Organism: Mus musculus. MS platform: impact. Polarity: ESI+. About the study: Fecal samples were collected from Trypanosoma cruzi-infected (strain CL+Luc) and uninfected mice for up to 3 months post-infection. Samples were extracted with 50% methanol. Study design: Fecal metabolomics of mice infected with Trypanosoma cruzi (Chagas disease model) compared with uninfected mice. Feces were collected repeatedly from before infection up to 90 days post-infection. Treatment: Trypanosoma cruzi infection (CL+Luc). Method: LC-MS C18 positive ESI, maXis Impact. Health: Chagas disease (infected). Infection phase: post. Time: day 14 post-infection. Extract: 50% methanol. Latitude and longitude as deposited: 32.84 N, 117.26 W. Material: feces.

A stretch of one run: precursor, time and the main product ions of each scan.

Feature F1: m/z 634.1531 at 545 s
# mass/charge	Height
81.037	11.3
87.049	55.5
117.095	25.2
133.090	11.1
157.123	17.7
175.137	13.4
223.064	11.3
357.073	14.1
358.074	20.2
505.335	18.1
630.759	14.2
631.404	24.6
632.401	23.1
634.153	100.0

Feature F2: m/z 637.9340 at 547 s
# mass/charge	Height
87.049	100.0
115.080	17.2
117.095	44.4
157.124	20.2
389.252	23.0
447.293	18.4
496.339	14.6
617.404	36.8
617.900	32.1
618.409	16.0
621.414	17.1
635.153	40.9
636.156	28.9
637.936	29.4

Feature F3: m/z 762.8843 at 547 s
# mass/charge	Height
99.085	38.6
117.095	100.0
175.138	40.3
186.128	46.9
233.180	55.0
389.251	66.3
447.295	56.9
496.331	60.1
525.352	39.3
563.379	71.4
583.399	42.4
621.420	55.5
679.458	58.3
737.504	81.2

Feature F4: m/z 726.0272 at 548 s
# mass/charge	Height
81.035	18.2
89.065	18.9
108.091	17.0
115.080	32.2
117.095	100.0
175.135	60.5
233.176	46.3
255.156	18.7
447.293	24.6
505.330	22.0
621.422	21.7
679.470	23.0
723.137	26.5
723.472	23.9

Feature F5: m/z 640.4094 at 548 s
# mass/charge	Height
87.049	21.4
117.093	8.1
145.092	4.0
233.176	4.7
389.250	4.3
467.308	4.7
512.309	6.1
617.407	6.8
617.904	9.3
637.433	9.2
637.680	8.3
637.938	7.0
638.180	6.1
640.410	100.0

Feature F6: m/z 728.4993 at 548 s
# mass/charge	Height
99.084	4.0
115.079	4.1
117.095	11.6
175.137	10.9
186.127	4.6
233.180	6.3
255.158	4.2
389.254	10.6
447.295	7.7
505.334	5.5
563.377	4.1
621.418	3.3
679.458	4.8
728.497	100.0

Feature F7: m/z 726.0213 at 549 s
# mass/charge	Height
99.085	20.7
115.080	41.1
117.095	100.0
133.090	24.7
157.126	23.1
175.136	77.9
233.176	46.2
291.219	20.3
331.211	16.8
380.249	17.2
390.256	18.9
447.294	26.0
505.344	19.1
679.452	21.0

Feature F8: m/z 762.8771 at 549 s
# mass/charge	Height
108.090	35.2
117.095	100.0
157.124	38.1
175.137	66.3
233.179	53.0
389.249	53.4
409.266	56.4
438.284	40.2
447.294	36.7
467.302	39.2
505.336	38.1
563.376	39.0
621.426	35.2
737.500	65.8

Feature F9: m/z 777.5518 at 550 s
# mass/charge	Height
99.083	46.9
115.081	75.2
117.095	100.0
157.125	70.8
175.135	93.7
233.178	60.7
389.258	43.0
431.280	41.9
438.292	41.8
447.294	55.6
467.307	48.0
496.334	38.2
505.334	41.9
737.490	54.5

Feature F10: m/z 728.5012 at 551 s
# mass/charge	Height
87.050	3.7
99.086	4.9
115.079	3.3
117.095	13.8
175.134	9.7
186.128	3.7
389.255	8.9
447.295	6.8
465.263	3.3
505.340	8.1
506.335	3.6
563.377	9.0
621.418	7.1
728.500	100.0

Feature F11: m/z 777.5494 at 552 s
# mass/charge	Height
87.049	44.2
99.085	46.8
115.079	42.5
117.095	99.4
137.110	44.2
157.126	53.0
175.136	100.0
233.177	49.5
447.297	53.4
460.305	64.4
505.335	55.4
549.359	36.8
679.459	40.9
737.503	37.2

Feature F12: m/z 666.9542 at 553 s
# mass/charge	Height
87.048	100.0
115.078	11.6
117.097	30.4
145.089	16.0
175.138	16.3
203.128	19.5
233.179	19.2
646.428	23.3
646.932	13.7
663.457	11.3
664.099	35.9
664.436	84.6
664.765	51.9
665.104	32.3

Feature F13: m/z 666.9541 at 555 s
# mass/charge	Height
87.049	100.0
157.128	8.9
175.138	16.7
176.139	9.7
184.890	9.0
203.131	18.9
233.178	10.2
261.168	10.2
475.290	9.4
646.422	15.1
646.934	10.3
647.427	8.6
664.097	14.4
664.446	24.3

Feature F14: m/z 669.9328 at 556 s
# mass/charge	Height
87.049	25.5
115.080	4.4
117.094	6.9
132.992	4.3
203.130	5.5
233.181	4.2
313.197	4.0
505.322	4.9
599.414	4.7
621.421	5.6
646.431	8.2
646.931	5.9
668.091	5.3
669.932	100.0

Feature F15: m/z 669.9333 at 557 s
# mass/charge	Height
87.049	38.5
99.084	6.4
117.095	10.8
133.091	4.9
175.135	5.2
203.132	8.0
233.178	5.8
418.252	5.1
505.351	6.1
563.380	6.3
646.428	9.6
646.925	6.5
668.093	5.4
669.933	100.0

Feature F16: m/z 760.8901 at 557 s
# mass/charge	Height
117.095	44.8
175.137	25.3
389.252	25.4
409.267	27.9
438.291	29.7
447.297	25.2
467.311	27.5
496.334	27.1
505.336	25.5
679.458	26.6
757.521	100.0
758.023	94.2
758.520	62.9
759.028	25.0

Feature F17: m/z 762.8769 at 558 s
# mass/charge	Height
99.085	47.2
117.094	100.0
175.136	52.8
233.176	43.1
380.248	46.6
389.253	65.6
438.288	62.3
447.295	78.5
505.336	61.7
525.352	61.7
563.379	62.7
621.419	44.5
679.463	56.3
737.505	58.6

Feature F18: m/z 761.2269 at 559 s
# mass/charge	Height
117.095	21.7
175.135	19.8
389.255	14.6
409.270	18.1
438.289	20.2
447.294	16.1
467.310	14.6
496.331	17.9
505.332	15.2
737.503	15.0
757.516	56.2
758.020	100.0
758.522	42.9
759.028	17.7

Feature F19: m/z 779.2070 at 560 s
# mass/charge	Height
117.095	22.3
157.126	12.9
175.136	16.7
233.178	10.7
380.251	11.0
460.305	16.4
467.308	13.4
505.336	11.6
525.352	12.6
554.373	12.2
665.447	13.8
737.506	12.6
776.515	18.4
779.206	100.0

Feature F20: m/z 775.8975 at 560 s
# mass/charge	Height
117.095	100.0
157.124	38.5
175.136	61.1
233.177	32.7
389.256	34.3
402.262	29.3
409.270	29.2
431.282	31.0
433.278	32.4
438.293	42.0
460.303	40.9
467.313	39.1
489.326	32.5
525.350	29.1

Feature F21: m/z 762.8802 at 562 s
# mass/charge	Height
117.095	81.9
175.136	81.4
233.179	69.4
380.249	57.8
389.251	62.2
409.268	59.1
438.291	62.8
447.294	75.8
467.312	77.7
496.333	65.2
505.336	66.6
621.421	66.4
679.464	100.0
737.505	64.3

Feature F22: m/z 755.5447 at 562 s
# mass/charge	Height
99.085	41.6
115.080	46.6
117.095	93.5
157.108	38.7
157.126	47.4
175.136	100.0
233.178	56.0
389.252	44.1
447.294	77.7
467.307	44.6
505.339	65.2
563.381	49.3
621.421	38.8
679.463	45.4

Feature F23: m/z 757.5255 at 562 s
# mass/charge	Height
117.095	26.2
157.127	14.2
175.137	25.5
233.179	14.3
389.254	16.2
409.274	12.5
447.294	20.4
467.314	15.4
505.339	15.4
563.380	17.7
621.421	14.1
679.461	13.9
737.506	16.8
757.523	100.0

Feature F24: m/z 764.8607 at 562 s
# mass/charge	Height
117.095	34.9
175.137	23.2
380.250	20.0
389.253	20.2
409.270	31.2
438.291	33.2
447.296	23.3
467.312	30.1
496.333	23.4
525.351	26.3
563.383	18.5
679.460	20.8
737.502	24.2
764.865	100.0

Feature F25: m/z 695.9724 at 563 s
# mass/charge	Height
87.049	100.0
117.095	20.3
175.135	22.2
203.131	16.6
233.177	10.0
417.243	10.0
475.291	9.6
505.327	11.1
675.449	19.1
692.789	35.2
693.123	39.0
693.459	24.0
693.787	10.9
695.967	15.7

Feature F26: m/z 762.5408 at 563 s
# mass/charge	Height
117.094	98.1
175.135	100.0
233.175	59.9
389.250	72.8
438.288	73.7
447.297	61.7
467.312	76.5
496.332	55.0
505.335	69.7
525.352	56.4
563.379	85.0
621.420	65.3
679.461	74.7
737.501	71.1

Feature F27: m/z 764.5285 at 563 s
# mass/charge	Height
117.095	14.9
175.136	14.3
389.255	12.8
409.269	12.7
438.288	14.0
447.292	18.6
467.312	19.4
496.331	20.8
505.333	13.6
525.350	12.7
563.380	14.8
679.459	13.5
737.504	18.1
764.530	100.0

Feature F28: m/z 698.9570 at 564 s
# mass/charge	Height
87.048	21.7
117.094	5.7
175.137	5.5
203.133	5.2
417.244	4.0
533.332	4.3
675.455	3.8
675.947	4.5
695.969	11.6
696.219	11.6
696.472	17.5
696.712	5.9
696.969	4.4
698.955	100.0

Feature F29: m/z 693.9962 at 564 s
# mass/charge	Height
87.049	100.0
99.086	20.6
117.094	22.3
145.090	15.6
175.135	33.4
200.122	16.5
203.132	17.9
233.178	18.7
389.254	19.6
409.270	16.4
437.288	15.8
534.335	19.8
591.374	16.1
621.419	16.4

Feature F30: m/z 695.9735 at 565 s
# mass/charge	Height
87.049	100.0
115.080	19.5
117.096	30.0
133.090	15.8
175.135	36.1
203.134	18.0
233.178	14.5
467.304	10.8
533.346	10.8
675.442	18.2
692.783	48.0
693.114	53.0
693.447	31.4
693.789	14.1

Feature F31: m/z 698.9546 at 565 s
# mass/charge	Height
87.049	26.3
117.095	4.7
175.139	4.7
203.129	8.1
233.177	5.0
417.244	4.6
418.256	3.6
675.450	7.9
675.953	4.4
695.974	16.2
696.219	16.7
696.464	17.8
696.719	10.6
698.953	100.0

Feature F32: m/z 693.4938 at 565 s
# mass/charge	Height
87.049	100.0
99.086	11.0
115.078	10.9
117.095	30.1
157.125	20.7
175.137	34.3
176.141	10.6
203.130	23.4
233.182	17.5
389.246	11.3
417.249	16.4
429.281	11.2
563.368	13.2
691.463	14.1

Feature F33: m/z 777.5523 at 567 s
# mass/charge	Height
87.049	45.5
117.094	100.0
157.126	57.0
175.136	87.4
233.176	50.7
389.252	43.7
447.295	50.0
489.323	66.7
505.335	42.6
525.355	42.2
563.385	47.4
621.419	57.2
723.484	45.1
737.507	47.1

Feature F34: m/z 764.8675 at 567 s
# mass/charge	Height
117.095	20.9
175.137	18.5
380.250	18.4
409.269	21.6
438.289	24.6
447.294	22.3
467.311	27.3
496.331	19.7
505.335	20.4
554.375	15.9
563.376	17.1
679.462	17.0
737.504	20.3
764.864	100.0

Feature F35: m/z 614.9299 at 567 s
# mass/charge	Height
87.048	32.9
108.089	33.2
115.078	44.9
117.094	53.8
133.089	44.6
144.081	27.0
157.125	71.0
389.247	26.7
611.395	53.1
611.886	100.0
612.409	57.7
613.391	31.6

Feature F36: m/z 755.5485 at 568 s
# mass/charge	Height
87.049	35.2
99.085	31.1
115.080	42.9
117.094	100.0
157.125	35.4
175.135	48.0
233.177	42.9
389.253	40.0
438.287	36.9
447.291	51.2
496.331	39.3
505.333	47.9
563.374	34.8
621.417	34.4

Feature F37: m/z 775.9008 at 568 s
# mass/charge	Height
117.094	100.0
157.125	55.9
175.137	86.1
233.178	60.0
389.251	55.6
431.284	58.1
438.286	48.3
447.291	57.5
460.301	49.0
467.315	57.2
496.333	58.6
525.359	50.8
547.362	48.2
737.504	50.3

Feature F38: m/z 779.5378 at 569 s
# mass/charge	Height
117.095	19.0
157.125	15.0
175.136	11.1
409.267	12.6
431.277	14.1
438.288	12.8
447.293	15.4
489.324	11.4
496.332	11.5
505.342	15.8
547.360	12.3
563.376	11.5
737.497	11.4
779.538	100.0

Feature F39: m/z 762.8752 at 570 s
# mass/charge	Height
117.095	100.0
175.135	59.0
389.251	50.3
409.268	70.7
438.288	55.6
447.290	51.0
467.307	57.9
496.331	57.1
505.335	50.0
525.351	52.3
563.374	58.3
621.419	54.4
679.460	60.0
737.499	56.1

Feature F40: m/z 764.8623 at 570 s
# mass/charge	Height
117.094	16.9
175.135	18.5
380.247	15.7
409.268	17.3
438.287	32.9
447.292	21.6
467.309	24.8
496.329	23.6
525.351	25.2
563.374	15.4
621.418	15.0
679.456	15.5
737.503	20.5
764.861	100.0

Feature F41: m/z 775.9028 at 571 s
# mass/charge	Height
117.094	100.0
175.136	99.0
186.128	49.2
233.177	53.4
389.247	45.9
409.266	55.0
438.290	62.9
447.293	48.8
467.309	59.6
489.319	44.2
496.329	48.2
525.351	49.9
679.462	44.0
737.506	41.4

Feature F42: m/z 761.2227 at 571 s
# mass/charge	Height
117.094	97.2
175.136	73.5
380.248	64.1
409.268	81.9
438.287	70.4
447.294	77.0
467.309	100.0
467.812	49.1
496.329	84.5
505.332	62.5
525.353	58.1
563.375	60.2
679.456	70.2
737.502	53.1

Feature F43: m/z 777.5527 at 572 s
# mass/charge	Height
99.084	44.4
117.095	99.8
157.126	47.3
175.136	100.0
186.127	58.3
233.177	78.4
431.278	44.2
438.289	53.6
447.293	50.6
505.328	43.9
554.371	47.3
563.373	63.6
679.462	46.3
737.503	52.1

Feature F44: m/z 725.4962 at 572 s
# mass/charge	Height
87.049	100.0
99.085	14.6
117.095	38.3
145.091	11.6
175.142	14.5
203.130	26.8
233.175	14.4
291.221	10.5
359.206	13.7
591.367	14.1
704.470	15.6
704.973	16.6
722.238	16.9
722.486	27.9

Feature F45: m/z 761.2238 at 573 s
# mass/charge	Height
117.095	100.0
175.137	70.0
389.254	60.2
409.269	71.7
438.289	92.3
447.294	80.7
467.309	81.0
496.333	81.3
505.335	87.2
525.353	80.9
554.373	59.1
563.376	62.5
679.462	78.0
737.505	77.4

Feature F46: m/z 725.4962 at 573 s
# mass/charge	Height
87.049	100.0
115.080	16.8
117.095	36.3
145.094	11.4
157.125	12.5
175.136	16.3
177.114	13.2
200.125	11.8
203.131	14.7
261.175	11.4
673.452	12.1
704.469	11.5
704.976	15.3
721.995	12.0

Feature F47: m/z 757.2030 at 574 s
# mass/charge	Height
117.095	100.0
157.126	46.4
175.137	88.9
233.178	53.4
438.287	54.2
447.294	73.0
467.310	49.2
496.331	53.1
505.334	77.0
525.353	44.4
563.376	59.5
621.418	53.1
679.462	51.1
737.504	51.4

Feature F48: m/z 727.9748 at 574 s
# mass/charge	Height
81.036	3.2
87.049	27.8
99.084	4.4
117.095	6.4
145.088	3.6
157.125	4.5
175.136	3.3
177.116	4.9
200.125	6.6
203.127	6.3
417.251	3.4
475.290	3.8
704.471	5.0
727.975	100.0

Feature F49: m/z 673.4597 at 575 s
# mass/charge	Height
87.047	51.6
115.081	53.4
117.092	100.0
133.088	49.2
157.126	51.0
175.136	71.9
233.177	47.2
389.254	72.6
409.268	56.6
447.287	86.4
505.335	65.5
621.408	67.2
669.934	98.8
670.442	61.7

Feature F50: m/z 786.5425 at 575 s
# mass/charge	Height
117.096	19.9
157.105	10.1
175.136	14.1
233.177	11.2
447.299	11.2
563.378	10.9
764.196	24.8
764.527	32.8
764.862	25.7
783.546	14.5
783.876	25.4
784.209	23.4
784.539	13.7
786.541	100.0

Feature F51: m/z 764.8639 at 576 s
# mass/charge	Height
380.247	16.4
389.251	16.8
409.270	24.6
438.290	27.1
447.293	24.7
467.309	31.9
496.333	22.3
505.335	17.1
525.352	23.2
554.374	16.7
621.416	15.6
679.458	19.5
737.504	20.9
764.862	100.0

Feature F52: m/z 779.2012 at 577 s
# mass/charge	Height
115.079	11.0
117.095	21.9
157.124	11.5
175.137	14.5
186.126	11.6
431.281	14.2
447.291	12.1
467.306	13.7
496.333	11.5
505.337	10.6
679.457	14.5
723.491	11.6
737.503	13.7
779.203	100.0

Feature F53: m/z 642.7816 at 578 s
# mass/charge	Height
99.085	22.9
108.090	19.1
117.095	37.0
157.125	19.4
175.137	23.3
186.127	21.1
233.175	20.0
371.249	20.9
447.296	20.8
461.797	20.0
505.336	27.3
639.427	30.5
640.416	100.0
640.921	67.7

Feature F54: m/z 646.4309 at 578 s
# mass/charge	Height
87.048	6.0
99.084	6.4
117.095	6.8
133.089	5.2
157.125	13.5
375.236	4.4
429.281	4.7
432.771	5.0
554.372	4.2
563.381	4.8
644.098	83.0
644.432	100.0
644.767	67.7
646.429	60.6

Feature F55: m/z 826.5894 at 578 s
# mass/charge	Height
99.085	60.1
115.079	37.6
117.095	75.6
157.107	32.4
157.126	56.7
175.137	100.0
233.177	56.5
446.286	35.4
447.293	41.9
467.310	49.5
475.316	31.6
504.330	49.8
621.415	32.4
795.545	31.6

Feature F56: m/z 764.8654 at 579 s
# mass/charge	Height
117.095	21.5
380.250	20.4
409.269	19.1
438.288	27.4
447.294	19.2
467.310	30.2
496.333	22.2
496.834	16.2
505.335	16.6
525.354	19.4
554.374	17.1
679.463	16.6
737.503	20.7
764.864	100.0

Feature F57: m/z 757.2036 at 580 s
# mass/charge	Height
87.048	49.6
117.095	100.0
175.137	79.5
233.178	50.2
389.253	44.3
438.292	46.8
447.295	75.2
467.311	55.5
496.331	46.4
505.336	66.0
563.378	56.8
621.419	61.8
679.464	56.2
737.506	56.8

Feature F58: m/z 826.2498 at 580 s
# mass/charge	Height
87.048	42.0
99.085	53.6
115.080	32.9
117.095	100.0
157.107	36.1
157.125	44.1
175.137	77.8
186.127	42.1
233.179	31.7
446.289	31.0
447.292	39.3
475.311	33.5
679.466	33.0
737.508	40.7

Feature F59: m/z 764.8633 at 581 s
# mass/charge	Height
117.095	17.7
175.137	15.0
380.247	15.8
389.251	15.0
409.269	23.4
438.290	26.2
447.293	19.9
467.311	26.5
496.333	26.3
505.335	16.4
525.355	21.2
679.464	14.9
737.503	19.1
764.866	100.0

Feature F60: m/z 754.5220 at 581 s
# mass/charge	Height
87.049	95.9
115.081	36.3
117.095	100.0
175.136	82.0
233.178	38.7
438.292	41.5
447.292	40.4
467.315	38.2
496.331	43.7
505.337	52.8
563.377	41.5
621.417	39.0
679.462	39.5
737.505	37.2
